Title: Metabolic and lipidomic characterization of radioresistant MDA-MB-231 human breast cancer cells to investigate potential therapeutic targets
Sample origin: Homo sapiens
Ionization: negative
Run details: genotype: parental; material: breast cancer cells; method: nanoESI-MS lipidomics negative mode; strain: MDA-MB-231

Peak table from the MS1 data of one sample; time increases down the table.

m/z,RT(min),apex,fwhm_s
889.7,1.03,3.0e3,6
862.6,1.03,2.7e3,9
523.2,1.03,2.4e3,4
553.0,1.03,2.3e3,5
511.0,1.03,5.4e3,6
783.5,1.03,3.0e3,3
630.9,1.03,2.9e3,6
549.2,1.03,2.8e3,5
508.5,1.03,3.6e3,2
569.2,1.03,3.5e3,3
746.5,1.03,3.1e3,10
549.1,1.03,3.1e3,4
512.2,1.03,3.1e3,4
748.2,1.03,2.6e3,1
507.0,1.03,2.3e3,6
863.6,1.04,6.4e3,5
596.3,1.04,6.1e3,6
761.2,1.04,5.2e3,6
819.5,1.04,2.8e3,5
1041.6,1.04,2.6e3,8
630.3,1.04,2.4e3,6
1038.5,1.04,2.4e3,11
641.2,1.04,2.3e3,4
540.1,1.04,3.7e3,6
749.6,1.04,2.6e3,3
594.9,1.04,4.5e3,8
614.0,1.04,3.7e3,9
819.5,1.04,3.2e3,6
577.1,1.04,2.9e3,6
750.5,1.04,2.6e3,11
1064.8,1.04,2.5e3,1
884.7,1.04,2.5e3,7
1068.6,1.04,2.4e3,4
760.8,1.04,6.1e3,1
761.5,1.04,5.9e3,4
1040.0,1.04,2.5e3,4
534.0,1.04,4.3e3,6
790.1,1.04,3.9e3,3
618.2,1.04,3.4e3,7
633.0,1.04,3.4e3,7
